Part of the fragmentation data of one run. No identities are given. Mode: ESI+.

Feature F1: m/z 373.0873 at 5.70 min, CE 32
{114.121, 54} {172.010, 78} {184.889, 59} {196.009, 100} {205.042, 50} {341.065, 83}

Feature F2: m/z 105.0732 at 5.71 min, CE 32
{53.039, 4} {55.935, 3} {56.943, 14} {59.069, 3} {60.081, 4} {61.085, 4} {72.937, 100} {73.047, 19} {74.953, 2} {75.945, 2} {79.055, 2} {86.953, 9} {86.992, 2} {88.932, 3} {90.948, 39} {91.057, 18} {102.948, 9} {103.055, 2} {105.070, 15}

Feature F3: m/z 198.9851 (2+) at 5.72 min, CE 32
{69.070, 4} {74.096, 40} {88.953, 5} {91.940, 4} {100.076, 14} {104.949, 16} {106.964, 35} {120.943, 4} {132.943, 5} {134.958, 20} {139.076, 4} {144.998, 10} {150.964, 5} {152.970, 43} {156.973, 5} {157.018, 7} {158.979, 3} {159.013, 11} {163.077, 3} {166.957, 15} {168.975, 32} {169.079, 6} {174.985, 5} {181.085, 4} {181.116, 23} {184.970, 92} {185.007, 5} {185.027, 4} {198.985, 100} {203.018, 4} {241.517, 3} {259.247, 4} {343.040, 3}

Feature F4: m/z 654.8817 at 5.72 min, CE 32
{50.551, 84} {104.373, 90} {139.318, 88} {259.711, 95} {575.743, 100}

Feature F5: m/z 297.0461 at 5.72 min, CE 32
{73.047, 24} {90.037, 3} {91.057, 9} {190.874, 3} {225.042, 13} {248.989, 6} {250.868, 4} {251.010, 3} {265.020, 31} {266.993, 30} {281.051, 79} {283.030, 100} {285.046, 10} {297.046, 73}

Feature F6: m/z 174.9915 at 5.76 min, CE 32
{56.965, 2} {80.945, 1} {82.942, 7} {84.943, 2} {84.960, 12} {98.960, 14} {100.952, 3} {100.991, 5} {114.968, 2} {118.964, 7} {128.984, 4} {130.982, 1} {132.958, 1} {132.979, 9} {133.950, 2} {142.949, 3} {143.001, 3} {146.995, 8} {156.979, 2} {158.992, 6} {160.015, 1} {160.960, 4} {161.010, 100} {161.982, 3} {165.006, 5} {174.990, 2}

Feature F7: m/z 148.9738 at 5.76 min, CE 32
{84.960, 100} {93.012, 15} {106.992, 19} {111.024, 12} {118.101, 11} {121.028, 24} {125.157, 10} {142.020, 8}

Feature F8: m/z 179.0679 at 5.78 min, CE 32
{56.943, 5} {56.965, 9} {72.937, 21} {74.953, 9} {84.960, 100} {88.932, 5} {88.969, 4} {90.948, 19} {100.931, 3} {102.970, 15} {103.940, 3} {104.963, 19} {104.985, 14} {106.943, 4} {115.007, 12} {116.964, 11} {118.942, 20} {122.974, 4} {132.958, 35} {132.980, 22} {133.017, 35} {134.995, 5} {136.954, 10} {146.971, 5} {150.968, 14} {151.028, 8} {159.013, 3} {160.953, 4} {161.012, 69} {164.948, 3} {164.983, 6} {179.066, 34}

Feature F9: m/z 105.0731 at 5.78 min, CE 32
{53.039, 2} {55.935, 5} {56.942, 10} {59.069, 2} {60.081, 2} {61.084, 4} {72.937, 100} {73.047, 20} {74.953, 3} {79.055, 3} {81.877, 1} {86.953, 7} {88.932, 2} {90.948, 41} {91.057, 20} {91.940, 2} {100.943, 2} {102.947, 10} {103.054, 2} {105.070, 15}

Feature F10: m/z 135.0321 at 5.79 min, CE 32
{58.943, 6} {68.078, 1} {70.979, 1} {75.945, 2} {84.960, 100} {86.097, 2} {87.100, 12} {87.907, 2} {88.954, 2} {91.940, 5} {92.948, 2} {102.970, 3} {104.948, 9} {106.963, 6} {107.049, 3} {107.086, 3} {120.943, 2}

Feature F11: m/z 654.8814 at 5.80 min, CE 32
{195.291, 76} {233.683, 83} {263.205, 84} {287.423, 100}

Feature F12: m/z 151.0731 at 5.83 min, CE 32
{55.935, 2} {56.943, 19} {68.983, 2} {72.937, 35} {74.953, 25} {84.960, 4} {86.953, 31} {88.932, 10} {88.968, 61} {89.940, 7} {90.948, 19} {100.932, 10} {101.008, 4} {102.948, 15} {104.963, 100} {105.966, 2} {106.943, 2} {106.964, 1} {106.979, 2} {107.950, 1} {114.959, 1} {118.943, 22} {118.979, 16} {119.019, 5} {122.974, 7} {130.944, 1} {132.958, 16} {136.953, 4} {136.989, 6}

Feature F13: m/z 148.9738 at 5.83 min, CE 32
{84.960, 100} {93.014, 12} {106.992, 23} {111.024, 14} {121.009, 11} {121.028, 19} {125.000, 14}

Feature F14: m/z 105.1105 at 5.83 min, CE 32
{53.039, 3} {55.935, 4} {56.942, 11} {58.066, 2} {58.943, 2} {60.081, 2} {61.084, 3} {72.937, 100} {73.047, 19} {74.953, 3} {79.054, 4} {86.953, 10} {88.932, 4} {90.948, 38} {91.058, 17} {91.940, 2} {100.943, 2} {102.948, 10} {105.111, 54}

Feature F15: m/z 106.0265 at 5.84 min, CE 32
{55.935, 72} {58.943, 37} {60.045, 71} {70.065, 38} {72.937, 38} {73.938, 54} {79.054, 47} {88.076, 94} {88.952, 100} {91.053, 30}

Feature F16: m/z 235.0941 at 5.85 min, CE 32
{72.937, 5} {84.960, 7} {98.975, 4} {100.991, 4} {112.993, 4} {190.970, 9} {207.058, 7} {214.852, 4} {220.906, 5} {220.984, 6} {235.092, 100}

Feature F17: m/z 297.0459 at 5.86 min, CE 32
{53.899, 2} {73.047, 25} {87.045, 4} {89.060, 4} {91.057, 10} {103.038, 9} {133.085, 3} {208.880, 4} {225.041, 12} {229.000, 3} {248.988, 6} {250.870, 4} {265.020, 33} {266.995, 33} {281.051, 72} {283.030, 100} {285.050, 13} {297.045, 77}

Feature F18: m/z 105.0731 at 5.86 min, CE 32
{53.039, 2} {55.935, 3} {56.943, 9} {58.943, 2} {60.081, 3} {61.085, 4} {72.937, 100} {73.047, 19} {74.953, 3} {79.054, 2} {86.953, 8} {86.992, 2} {88.932, 2} {90.948, 42} {91.057, 20} {91.939, 2} {100.945, 1} {102.948, 11} {103.054, 2} {105.070, 12}

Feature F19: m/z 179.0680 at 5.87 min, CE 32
{56.942, 6} {56.965, 8} {72.937, 24} {74.953, 9} {84.960, 100} {86.954, 5} {88.933, 6} {88.968, 7} {90.948, 18} {95.085, 3} {102.947, 5} {102.969, 12} {103.939, 4} {104.950, 5} {104.963, 26} {104.984, 12} {115.007, 11} {116.964, 12} {118.943, 20} {122.974, 4} {132.958, 30} {132.979, 24} {133.017, 29} {134.995, 4} {136.954, 10} {146.972, 6} {148.969, 3} {150.969, 12} {151.028, 8} {159.014, 5} {160.957, 4} {161.012, 68} {163.001, 4} {164.949, 5} {164.982, 6} {179.066, 33}

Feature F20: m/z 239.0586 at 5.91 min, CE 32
{73.046, 8} {84.959, 8} {89.059, 5} {107.052, 5} {194.960, 8} {206.961, 5} {207.030, 7} {209.066, 13} {211.028, 10} {224.926, 11} {224.967, 14} {225.047, 100} {227.020, 31}

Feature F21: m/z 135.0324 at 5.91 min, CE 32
{58.943, 6} {84.960, 100} {86.097, 3} {87.100, 10} {88.953, 3} {91.941, 6} {102.970, 5} {104.948, 12} {106.964, 7} {107.049, 4} {107.086, 3} {117.947, 2} {120.944, 2}

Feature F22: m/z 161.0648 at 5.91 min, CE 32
{53.940, 2} {56.943, 4} {56.965, 13} {70.942, 2} {72.937, 5} {82.933, 5} {84.960, 100} {88.040, 2} {90.948, 3} {96.938, 15} {98.959, 3} {100.112, 7} {102.948, 2} {102.970, 8} {103.940, 9} {114.948, 7} {115.008, 7} {116.962, 4} {118.955, 7} {119.018, 2} {121.951, 3} {127.035, 2} {128.964, 2} {129.031, 5} {130.982, 2} {132.956, 10} {132.979, 3} {133.017, 22} {139.052, 3} {146.975, 8} {146.994, 6} {147.017, 2} {148.966, 1} {151.028, 7} {159.015, 6} {161.069, 3}

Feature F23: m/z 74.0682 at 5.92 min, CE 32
{56.050, 100} {56.058, 97} {57.034, 60} {57.044, 8} {58.065, 37} {59.073, 34}

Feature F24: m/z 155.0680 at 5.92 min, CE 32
{60.938, 1} {76.933, 1} {80.945, 1} {80.992, 4} {81.070, 1} {90.903, 41} {90.948, 2} {92.992, 2} {93.936, 5} {94.943, 2} {95.008, 10} {95.049, 1} {95.085, 2} {99.003, 8} {104.964, 1} {106.944, 12} {108.914, 3} {108.959, 12} {109.063, 1} {109.101, 2} {111.005, 1} {111.023, 2} {113.019, 100} {113.057, 1} {116.967, 1} {122.929, 33} {123.003, 12} {124.955, 2} {127.035, 5} {140.940, 29} {141.014, 56} {141.039, 1}

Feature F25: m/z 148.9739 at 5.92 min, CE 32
{84.960, 100} {93.012, 17} {106.992, 23} {111.023, 13} {121.009, 8} {121.028, 26}

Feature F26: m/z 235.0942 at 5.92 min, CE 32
{84.960, 7} {118.032, 16} {189.044, 9} {190.971, 7} {202.967, 8} {204.985, 8} {207.056, 10} {217.081, 7} {220.904, 10} {220.985, 17} {235.094, 100}

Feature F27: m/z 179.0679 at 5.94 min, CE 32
{56.942, 7} {56.965, 8} {72.937, 23} {74.953, 8} {84.960, 100} {86.953, 4} {88.932, 5} {88.953, 4} {88.968, 8} {90.948, 19} {100.931, 4} {102.948, 8} {102.969, 12} {103.940, 4} {104.949, 5} {104.963, 27} {104.984, 14} {107.950, 4} {115.007, 13} {116.963, 13} {118.943, 22} {122.973, 6} {132.958, 34} {132.979, 20} {133.017, 28} {136.953, 11} {146.971, 5} {146.995, 3} {150.967, 14} {151.029, 8} {160.952, 5} {161.012, 67} {163.001, 4} {164.949, 4} {164.983, 4} {179.066, 32}

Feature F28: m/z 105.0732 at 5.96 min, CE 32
{53.039, 2} {55.935, 4} {56.943, 11} {58.943, 2} {59.069, 2} {60.081, 3} {61.085, 4} {72.937, 100} {73.047, 19} {74.953, 3} {79.054, 2} {86.953, 9} {88.932, 3} {90.948, 35} {91.057, 19} {102.948, 10} {103.054, 3} {105.070, 17}

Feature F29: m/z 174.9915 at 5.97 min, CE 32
{56.965, 2} {82.942, 6} {84.960, 11} {96.958, 1} {98.960, 14} {100.939, 1} {100.953, 3} {100.992, 4} {114.968, 2} {116.966, 1} {118.964, 7} {128.985, 4} {130.962, 1} {131.000, 1} {132.957, 1} {132.979, 9} {133.950, 2} {142.951, 3} {143.000, 3} {146.995, 8} {156.980, 2} {158.992, 6} {160.014, 1} {160.959, 4} {161.010, 100} {161.982, 2} {165.007, 4} {174.990, 2}

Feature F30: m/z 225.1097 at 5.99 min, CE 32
{84.960, 27} {130.982, 7} {140.123, 6} {144.998, 12} {183.014, 21} {207.030, 31} {209.032, 36} {210.953, 30} {211.007, 21} {211.047, 11} {216.915, 8} {225.111, 100}

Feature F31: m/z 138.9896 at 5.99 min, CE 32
{76.575, 96} {115.925, 100}

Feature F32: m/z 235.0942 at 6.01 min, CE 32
{56.965, 8} {84.960, 19} {94.048, 4} {129.023, 5} {147.033, 5} {171.034, 7} {189.009, 7} {189.045, 18} {190.966, 7} {202.970, 5} {204.988, 5} {207.053, 15} {217.039, 14} {217.085, 14} {220.985, 11} {235.093, 100}

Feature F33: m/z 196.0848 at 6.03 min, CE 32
{55.935, 8} {71.929, 11} {72.937, 10} {73.945, 7} {89.940, 19} {90.948, 6} {102.947, 3} {104.964, 3} {105.935, 77} {107.951, 2} {117.935, 25} {118.942, 7} {119.951, 4} {123.945, 7} {130.943, 4} {131.950, 27} {133.967, 3} {135.945, 3} {138.066, 15} {139.069, 47} {149.933, 3} {149.961, 100} {163.976, 9} {167.972, 9}

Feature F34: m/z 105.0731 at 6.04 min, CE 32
{53.039, 4} {55.935, 3} {56.943, 11} {59.069, 2} {60.081, 2} {61.085, 3} {72.937, 100} {73.047, 22} {74.953, 3} {86.954, 8} {90.948, 38} {91.057, 21} {91.100, 2} {91.940, 2} {100.943, 3} {102.948, 9} {105.070, 15}

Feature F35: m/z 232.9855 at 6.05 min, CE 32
{69.069, 1} {84.960, 4} {100.991, 1} {125.936, 9} {153.029, 70} {155.038, 2} {171.008, 1} {173.048, 8} {175.001, 1} {184.913, 1} {187.000, 1} {189.016, 2} {191.062, 1} {201.046, 9} {202.989, 1} {205.012, 3} {218.948, 1} {219.023, 5} {220.995, 2} {232.986, 100}

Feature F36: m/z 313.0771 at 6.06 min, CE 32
{59.890, 2} {73.046, 3} {91.054, 23} {149.025, 11} {265.020, 5} {266.996, 4} {281.048, 19} {283.032, 19} {297.048, 5} {299.062, 100} {299.140, 3}

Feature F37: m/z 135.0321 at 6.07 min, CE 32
{58.943, 5} {84.960, 100} {86.096, 3} {87.100, 12} {88.954, 3} {91.941, 7} {92.948, 3} {102.970, 3} {104.948, 10} {106.964, 5} {107.050, 3} {107.086, 3}

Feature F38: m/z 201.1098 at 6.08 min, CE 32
{56.965, 2} {84.960, 8} {99.080, 2} {100.991, 4} {102.970, 1} {104.098, 1} {106.943, 1} {108.959, 2} {115.007, 1} {127.006, 1} {130.981, 1} {136.955, 1} {144.013, 1} {144.997, 1} {145.019, 1} {154.966, 2} {155.038, 5} {156.997, 1} {159.014, 10} {168.923, 1} {168.953, 1} {169.011, 1} {173.020, 1} {173.049, 24} {186.989, 1} {187.023, 3} {191.059, 6} {201.110, 100}

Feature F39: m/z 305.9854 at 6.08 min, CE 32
{55.935, 19} {71.929, 3} {72.937, 5} {91.054, 4} {95.050, 4} {108.057, 7} {163.994, 2} {166.980, 8} {179.987, 12} {180.960, 6} {194.003, 100} {194.043, 4} {195.990, 10} {198.969, 4} {212.013, 83} {212.058, 4} {213.997, 3} {219.870, 4} {230.027, 3} {259.948, 17} {273.959, 23} {277.959, 12} {291.972, 32}

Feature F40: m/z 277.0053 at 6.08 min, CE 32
{56.965, 8} {72.937, 1} {147.983, 7} {163.007, 43} {165.023, 2} {165.994, 5} {181.017, 66} {181.045, 2} {182.994, 2} {185.043, 1} {187.096, 1} {190.873, 2} {193.026, 1} {196.986, 2} {199.028, 34} {208.883, 3} {214.991, 2} {217.037, 2} {218.868, 4} {220.884, 1} {226.969, 3} {235.169, 3} {236.876, 2} {244.979, 30} {262.989, 100} {277.003, 6}

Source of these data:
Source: Homo sapiens
MS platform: Thermo Q Exactive HF-X Orbitrap
Material: NIST SRM 1950 blood plasma
Run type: standard
Run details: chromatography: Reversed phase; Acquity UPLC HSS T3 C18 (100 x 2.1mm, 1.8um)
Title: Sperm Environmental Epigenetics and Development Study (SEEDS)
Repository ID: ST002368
